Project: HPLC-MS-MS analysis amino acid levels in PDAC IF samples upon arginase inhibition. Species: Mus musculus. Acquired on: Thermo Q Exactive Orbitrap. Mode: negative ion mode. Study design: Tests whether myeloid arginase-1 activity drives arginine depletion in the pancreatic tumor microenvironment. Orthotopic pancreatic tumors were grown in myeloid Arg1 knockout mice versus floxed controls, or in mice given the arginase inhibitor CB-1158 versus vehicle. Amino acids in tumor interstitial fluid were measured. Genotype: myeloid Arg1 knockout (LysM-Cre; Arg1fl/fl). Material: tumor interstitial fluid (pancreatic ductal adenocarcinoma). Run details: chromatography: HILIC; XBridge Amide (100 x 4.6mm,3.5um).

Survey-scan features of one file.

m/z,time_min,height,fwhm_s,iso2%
162.894,4.11,5.6e5,12,-
160.897,4.11,5.1e5,13,-
178.881,4.11,4.7e5,7,-
361.239,4.11,4.6e5,10,-
155.874,4.11,4.0e5,9,-
277.158,4.11,3.3e5,9,-
148.907,4.11,2.9e5,7,-
291.145,4.11,2.1e5,12,-
120.901,4.11,2.0e5,13,-
164.891,4.11,1.7e5,13,-
157.872,4.11,1.7e5,9,-
315.173,4.11,1.7e5,9,-
180.879,4.11,1.7e5,7,-
296.138,4.11,1.6e5,9,-
339.158,4.11,1.5e5,9,-
323.184,4.11,1.3e5,7,-
483.370,4.11,9.4e4,7,-
337.169,4.11,8.0e4,9,-
173.987,4.11,6.9e4,10,-
361.200,4.11,6.6e4,7,-
217.017,4.11,6.3e4,10,-
159.870,4.11,4.9e4,7,-
397.216,4.11,4.6e4,7,-
231.124,4.11,4.1e4,10,-
150.056,4.11,3.5e4,9,-
171.139,4.13,7.6e5,10,-
360.715,4.13,5.0e5,14,-
293.176,4.13,2.6e5,9,-
236.117,4.13,2.2e5,9,-
481.354,4.13,2.0e5,6,-
183.139,4.13,1.2e5,12,-
126.899,4.13,8.8e4,4,-
118.041,4.13,8.5e4,12,-
165.129,4.13,7.1e4,9,-
218.997,4.13,3.8e4,9,-
267.101,4.13,3.5e4,10,-
417.025,4.13,3.5e4,9,-
362.715,4.16,5.3e5,13,-
275.142,4.16,4.8e5,10,32
247.810,4.16,4.3e5,6,-
193.123,4.16,3.0e5,10,-
468.932,4.16,3.0e5,9,-
163.113,4.16,2.9e5,10,-
251.142,4.16,2.7e5,11,-
311.223,4.16,2.6e5,16,-
337.143,4.16,2.5e5,9,-
479.338,4.16,2.1e5,6,-
249.808,4.16,1.9e5,6,-
321.168,4.16,1.8e5,9,-
279.124,4.16,1.4e5,10,-
209.118,4.16,1.3e5,10,-
229.181,4.16,9.3e4,10,-
149.134,4.16,9.0e4,10,-
269.139,4.16,8.9e4,11,-
335.153,4.16,7.6e4,7,-
377.200,4.16,7.5e4,9,-
141.011,4.16,7.0e4,26,-
110.899,4.16,7.0e4,9,-
449.151,4.16,5.9e4,7,-
259.134,4.16,5.3e4,6,-
283.108,4.16,4.4e4,6,-
154.051,4.16,4.3e4,7,-
105.960,4.16,3.5e4,7,-
140.972,4.16,3.2e4,12,-
316.739,4.18,7.2e5,7,-
318.738,4.18,3.4e5,7,-
380.714,4.18,1.2e5,6,-
255.088,4.18,1.1e5,9,-
429.302,4.18,9.7e4,10,-
156.997,4.18,6.4e4,26,-
271.119,4.18,3.1e4,9,-
224.804,4.21,3.4e5,8,-
215.838,4.21,3.3e5,10,-
217.836,4.21,1.6e5,10,-
227.166,4.21,1.6e5,11,-
161.097,4.21,4.6e4,7,-
123.902,4.23,5.3e5,22,-
136.892,4.23,4.7e5,6,-
313.238,4.23,3.7e5,10,-
226.801,4.23,2.5e5,10,-
236.078,4.23,2.2e5,7,-
135.895,4.23,1.6e5,6,-
497.167,4.23,1.5e5,7,-
116.934,4.23,9.3e4,51,-
141.997,4.23,8.2e4,21,-
459.132,4.23,7.3e4,7,-
249.078,4.23,6.7e4,7,-
127.897,4.23,6.2e4,26,-
273.126,4.23,5.4e4,6,-
147.118,4.23,5.2e4,10,-
263.166,4.23,5.2e4,11,-
277.129,4.23,5.0e4,8,-
288.182,4.25,3.4e5,7,-
483.177,4.25,3.3e5,7,-
155.108,4.25,2.8e5,8,-
167.108,4.25,2.3e5,7,-
125.900,4.25,2.0e5,13,-
244.138,4.25,1.9e5,7,-
241.072,4.25,1.5e5,7,-
467.203,4.25,1.5e5,7,-
481.188,4.25,1.3e5,6,-
249.126,4.25,1.1e5,9,-
235.134,4.25,1.0e5,7,-
315.197,4.25,9.9e4,14,-
349.215,4.25,8.1e4,6,-
429.227,4.25,8.1e4,6,-
228.160,4.25,7.8e4,9,-
349.202,4.25,7.2e4,11,-
133.992,4.25,6.1e4,14,-
96.302,4.25,6.1e4,6,-
312.226,4.25,5.6e4,13,-
347.200,4.25,3.5e4,10,-
195.066,4.25,3.3e4,8,-
391.285,4.25,3.0e4,11,-
137.025,4.28,5.2e5,11,-
211.134,4.28,3.7e5,7,-
185.118,4.28,3.4e5,7,-
436.284,4.28,3.1e5,8,-
264.137,4.28,1.4e5,10,-
379.249,4.28,1.3e5,9,-
462.299,4.28,1.1e5,7,-
233.118,4.28,8.8e4,7,-
199.007,4.28,7.7e4,6,-
283.191,4.28,7.3e4,6,-
285.207,4.28,6.5e4,11,-
201.150,4.28,6.4e4,9,-
311.127,4.28,5.6e4,7,-
179.071,4.28,5.2e4,11,-
199.134,4.28,5.1e4,22,-
414.214,4.28,4.8e4,10,-
153.056,4.28,4.3e4,8,-
197.118,4.28,4.2e4,11,-
171.066,4.28,4.0e4,20,-
96.970,4.28,3.3e4,11,-
476.278,4.28,3.1e4,6,-
465.166,4.30,5.5e5,9,-
357.156,4.30,3.2e5,7,-
297.135,4.30,3.2e5,8,-
333.208,4.30,2.8e5,9,-
253.145,4.30,2.4e5,8,-
389.192,4.30,2.3e5,7,-
209.095,4.30,2.3e5,6,-
143.108,4.30,2.3e5,17,-
353.234,4.30,2.0e5,7,-
383.244,4.30,2.0e5,7,-
464.315,4.30,1.7e5,7,-
171.012,4.30,1.6e5,8,-
207.103,4.30,1.5e5,8,-
163.077,4.30,1.4e5,7,-
369.229,4.30,1.0e5,7,-
188.952,4.30,9.3e4,9,-
387.167,4.30,7.1e4,6,-
389.210,4.30,6.4e4,6,-
452.278,4.30,6.3e4,7,-
159.066,4.30,6.1e4,14,-
270.207,4.30,6.0e4,7,-
183.103,4.30,5.6e4,24,-
145.051,4.30,5.6e4,10,-
173.118,4.30,5.5e4,9,-
329.234,4.30,5.4e4,4,-
498.290,4.30,4.7e4,10,-
478.294,4.30,4.7e4,7,-
156.983,4.30,4.4e4,14,-
163.040,4.30,4.2e4,11,-
251.129,4.30,3.8e4,6,-
333.111,4.32,5.3e5,9,35
410.201,4.32,9.9e4,7,-
234.976,4.32,7.8e4,55,-
190.949,4.32,5.4e4,44,-
267.090,4.32,4.6e4,17,-
89.002,4.32,3.8e4,19,-
203.997,4.32,2.9e4,10,-
173.004,4.35,2.2e5,11,-
130.957,4.35,1.2e5,27,-
226.996,4.35,8.7e4,10,-
175.001,4.35,8.1e4,13,-
141.011,4.35,7.1e4,14,-
220.996,4.35,5.9e4,19,-
138.988,4.35,4.1e4,33,-
209.934,4.35,3.6e4,12,-
167.878,4.35,2.9e4,9,-
236.971,4.35,2.7e4,33,-
208.935,4.37,2.6e5,14,-
114.936,4.37,1.6e5,64,-
192.959,4.37,1.4e5,20,-
210.932,4.37,1.3e5,13,-
172.958,4.37,1.2e5,19,-
250.982,4.37,8.5e4,9,-
138.094,4.37,6.5e4,32,-
194.956,4.37,4.9e4,17,-
132.954,4.37,4.5e4,24,-
196.994,4.37,4.1e4,16,-
219.007,4.37,3.3e4,16,-
120.017,4.37,3.0e4,61,-
180.088,4.37,2.5e4,55,-
121.014,4.37,2.3e4,48,-
114.056,4.39,6.1e5,57,-
201.026,4.39,3.6e5,22,15
82.954,4.39,3.4e5,33,-
149.001,4.39,2.9e5,19,-
